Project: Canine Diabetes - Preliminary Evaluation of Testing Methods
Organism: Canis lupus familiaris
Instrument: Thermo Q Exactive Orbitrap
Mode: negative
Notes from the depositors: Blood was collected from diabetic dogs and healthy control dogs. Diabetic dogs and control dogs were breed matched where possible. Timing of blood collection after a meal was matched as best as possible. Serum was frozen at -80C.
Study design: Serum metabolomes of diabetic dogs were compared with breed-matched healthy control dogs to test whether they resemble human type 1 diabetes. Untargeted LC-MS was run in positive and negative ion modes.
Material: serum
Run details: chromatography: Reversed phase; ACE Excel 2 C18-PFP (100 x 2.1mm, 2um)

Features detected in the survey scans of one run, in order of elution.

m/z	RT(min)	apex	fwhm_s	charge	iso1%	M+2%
180.0445	17.06	1.9e5	3	-	-	-
179.0242	17.06	1.8e5	3	-	-	-
137.0356	17.06	1.8e5	5	-	-	-
195.0557	17.06	1.8e5	4	-	-	-
181.0404	17.06	1.7e5	4	-	-	-
190.0160	17.06	1.7e5	4	-	-	-
181.0276	17.06	1.7e5	4	-	-	-
164.0466	17.06	1.6e5	5	-	-	-
221.0581	17.06	1.6e5	3	-	-	-
174.0309	17.06	1.6e5	4	-	-	-
204.0315	17.06	1.5e5	3	-	-	-
195.0316	17.06	1.4e5	3	-	-	-
194.0352	17.06	1.4e5	4	-	-	-
148.0278	17.06	1.2e5	4	-	-	-
184.0395	17.06	1.2e5	4	-	-	-
205.0520	17.06	1.2e5	3	-	-	-
192.0446	17.06	1.2e5	3	-	-	-
218.0472	17.06	1.2e5	3	-	-	-
219.0426	17.06	1.2e5	3	-	-	-
79.0059	17.06	1.1e5	5	-	-	-
197.0712	17.06	1.1e5	3	-	-	-
189.0420	17.06	1.1e5	3	-	-	-
160.0153	17.06	1.1e5	4	-	-	-
212.0579	17.06	1.0e5	3	-	-	-
178.0411	17.06	1.0e5	3	-	-	-
235.0739	17.06	1.0e5	3	-	-	-
76.0061	17.06	1.0e5	5	-	-	-
209.0702	17.06	9.7e4	3	-	-	-
136.0277	17.06	9.5e4	7	-	-	-
208.0504	17.06	9.4e4	4	-	-	-
196.0388	17.06	9.4e4	3	-	-	-
186.0549	17.06	9.3e4	4	-	-	-
171.0199	17.06	9.0e4	4	-	-	-
209.0469	17.06	8.7e4	4	-	-	-
233.0581	17.06	8.5e4	3	-	-	-
163.0388	17.06	8.3e4	4	-	-	-
220.0506	17.06	7.9e4	3	-	-	-
187.0382	17.06	7.5e4	4	-	-	-
199.0627	17.06	7.4e4	4	-	-	-
175.0261	17.06	7.3e4	4	-	-	-
186.0308	17.06	6.8e4	4	-	-	-
188.0469	17.06	6.1e4	4	-	-	-
203.0363	17.06	6.0e4	3	-	-	-
222.0537	17.06	6.0e4	3	-	-	-
205.0268	17.06	5.7e4	4	-	-	-
188.0340	17.06	5.4e4	3	-	-	-
224.0580	17.06	5.2e4	3	-	-	-
208.0268	17.06	5.2e4	5	-	-	-
176.0466	17.06	5.1e4	5	-	-	-
148.0028	17.06	4.9e4	5	-	-	-
236.0576	17.06	3.9e4	3	-	-	-
138.0098	17.07	4.1e5	4	-	-	-
153.0334	17.07	4.1e5	3	-	-	-
182.0601	17.07	2.1e5	3	-	-	-
108.9494	17.07	1.5e5	5	-	-	-
137.0146	17.07	1.5e5	3	-	-	-
151.0177	17.07	1.4e5	4	-	-	-
189.0206	17.07	1.0e5	3	-	-	-
98.0245	17.07	9.3e4	10	-	-	-
139.0180	17.07	9.2e4	3	-	-	-
124.9444	17.07	7.7e4	7	-	-	-
148.9448	17.07	7.6e4	4	-	-	-
110.0121	17.07	7.6e4	7	-	-	-
100.0062	17.07	7.5e4	3	-	-	-
205.0400	17.07	6.1e4	3	-	-	-
177.0206	17.07	5.6e4	3	-	-	-
97.0279	17.07	4.2e4	8	-	-	-
78.0218	17.08	4.1e5	4	-	-	-
112.0192	17.08	7.6e4	5	-	-	-
109.9339	17.08	6.0e4	7	-	-	-
111.9374	17.08	4.1e4	4	-	-	-
149.9397	17.08	3.4e4	4	-	-	-
80.9744	17.09	2.7e5	6	-	-	-
112.0152	17.09	1.2e5	7	-	-	-
82.0293	17.09	1.1e5	10	-	-	-
82.9715	17.09	1.0e5	12	-	-	-
83.0011	17.09	7.6e4	9	-	-	-
98.9754	17.09	3.7e4	6	-	-	-
126.9366	17.09	3.1e4	5	-	-	-
97.0041	17.10	4.6e5	9	-	-	-
87.0196	17.10	1.9e5	6	-	-	-
134.0472	17.10	7.6e4	3	-	-	-
109.9419	17.10	6.6e4	7	-	-	-
74.0030	17.12	6.9e4	15	-	-	-
128.0465	17.12	3.2e4	5	-	-	-
99.9256	17.12	2.8e4	17	-	-	-
115.0513	17.15	7.8e4	9	-	-	-
86.0243	17.15	3.1e4	9	-	-	-
83.9961	17.20	8.6e4	18	-	-	-
88.0063	17.38	8.0e4	5	-	-	-
